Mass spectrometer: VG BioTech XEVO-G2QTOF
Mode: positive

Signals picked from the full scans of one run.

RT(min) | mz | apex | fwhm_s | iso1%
0.23 | 141.956 | 3.8e1 | 5 | -
0.24 | 97.971 | 5.4e1 | 3 | -
0.31 | 97.965 | 7.0e1 | 3 | -
0.38 | 97.969 | 9.3e1 | 3 | -
0.52 | 97.968 | 8.3e1 | 5 | -
0.59 | 141.956 | 5.5e1 | 1 | -
0.63 | 97.966 | 8.0e1 | 3 | -
0.67 | 97.970 | 4.7e1 | 2 | -
0.72 | 68.981 | 7.7e1 | 3 | -
0.96 | 142.123 | 1.1e3 | 3 | -
1.11 | 115.955 | 4.4e1 | 3 | -
1.32 | 111.007 | 5.4e1 | 8 | -
1.76 | 119.049 | 4.0e1 | 4 | -
1.86 | 136.061 | 3.6e2 | 3 | -
1.87 | 268.106 | 1.2e2 | 4 | -
2.18 | 163.037 | 1.0e2 | 4 | -
2.25 | 120.080 | 9.7e2 | 4 | -
2.29 | 121.084 | 8.1e1 | 3 | -
2.69 | 163.036 | 4.8e2 | 9 | -
2.78 | 118.065 | 2.0e2 | 3 | -
2.79 | 146.059 | 3.6e2 | 3 | -
2.88 | 691.175 | 1.5e2 | 1 | -
2.88 | 710.198 | 7.2e1 | 2 | -
3.06 | 117.033 | 4.0e2 | 5 | 11
3.06 | 89.037 | 1.5e2 | 4 | -
3.06 | 181.049 | 1.3e2 | 4 | -
3.07 | 163.039 | 9.3e3 | 5 | 10
3.07 | 135.044 | 5.8e2 | 5 | -
3.07 | 355.102 | 4.8e2 | 5 | 23
3.08 | 145.028 | 1.2e3 | 5 | 8
3.18 | 355.095 | 2.9e1 | 2 | -
3.39 | 145.028 | 1.9e2 | 3 | -
3.40 | 163.038 | 1.1e3 | 3 | -
3.45 | 135.045 | 1.2e2 | 2 | -
3.57 | 145.028 | 4.5e1 | 2 | -
3.57 | 163.041 | 8.7e1 | 2 | -
3.71 | 917.251 | 6.4e2 | 1 | -
3.71 | 179.047 | 1.1e2 | 2 | -
3.73 | 935.256 | 1.0e2 | 3 | -
3.74 | 853.285 | 3.9e1 | 1 | -
3.74 | 934.252 | 3.2e2 | 3 | -
3.74 | 935.301 | 4.0e1 | 2 | -
3.75 | 932.224 | 4.1e2 | 1 | -
3.75 | 836.268 | 5.0e1 | 2 | -
3.75 | 317.077 | 1.1e2 | 2 | -
3.76 | 835.267 | 5.0e1 | 2 | -
4.08 | 165.022 | 3.8e1 | 2 | -
4.08 | 303.050 | 2.1e3 | 2 | -
4.08 | 304.049 | 3.4e2 | 2 | -
4.20 | 759.257 | 9.0e1 | 1 | -
4.21 | 541.143 | 2.0e1 | 2 | -
4.21 | 705.250 | 1.2e2 | 2 | -
4.22 | 834.272 | 6.0e2 | 1 | 57
4.23 | 835.316 | 7.8e1 | 4 | -
4.27 | 609.166 | 4.6e2 | 3 | -
4.33 | 610.185 | 3.9e1 | 3 | -
4.49 | 271.061 | 1.2e3 | 2 | 20
4.49 | 433.112 | 3.4e2 | 2 | -
4.57 | 834.296 | 1.1e2 | 3 | -
4.77 | 690.252 | 7.3e1 | 1 | -
4.77 | 819.284 | 6.0e2 | 1 | 34
5.04 | 528.203 | 1.8e2 | 2 | -
5.04 | 509.180 | 3.8e2 | 4 | 24
5.04 | 491.162 | 7.6e1 | 3 | -
5.05 | 509.189 | 5.5e2 | 2 | 22
5.07 | 481.182 | 1.1e2 | 3 | -
5.18 | 564.200 | 2.9e2 | 3 | -
5.27 | 510.189 | 2.3e2 | 4 | -
5.27 | 491.167 | 1.3e2 | 3 | -
5.29 | 213.092 | 6.2e1 | 4 | -
5.33 | 493.185 | 3.0e2 | 4 | -
5.35 | 511.197 | 2.6e2 | 3 | -
5.43 | 509.168 | 1.5e2 | 9 | -
5.48 | 625.155 | 4.6e2 | 5 | -
5.48 | 499.195 | 1.2e2 | 5 | -
5.48 | 607.150 | 1.1e2 | 3 | -
5.48 | 509.181 | 1.0e2 | 5 | -
5.49 | 481.189 | 7.7e1 | 9 | -
5.54 | 527.180 | 1.2e2 | 5 | -
5.54 | 431.168 | 4.9e1 | 6 | -
5.55 | 499.191 | 7.7e1 | 2 | -
5.56 | 607.161 | 5.8e1 | 2 | -
5.68 | 527.199 | 2.6e2 | 2 | -
5.70 | 511.192 | 3.1e2 | 2 | -
5.70 | 528.202 | 6.0e1 | 2 | -
5.71 | 510.180 | 1.0e2 | 3 | -
5.86 | 483.204 | 1.5e3 | 5 | -
5.86 | 484.184 | 9.1e1 | 6 | -
5.87 | 484.201 | 5.1e2 | 6 | -
5.88 | 173.095 | 2.5e1 | 8 | -
5.92 | 173.095 | 2.5e1 | 8 | -
6.59 | 243.102 | 5.3e1 | 3 | -
6.61 | 173.059 | 3.6e1 | 2 | -
6.61 | 143.088 | 4.1e1 | 6 | -
6.62 | 493.186 | 6.2e2 | 4 | -
6.62 | 494.176 | 1.2e2 | 2 | -
6.63 | 493.192 | 5.0e2 | 4 | -
6.63 | 475.170 | 1.0e2 | 2 | -
6.82 | 421.249 | 2.4e1 | 4 | -
7.71 | 511.196 | 5.9e2 | 5 | -
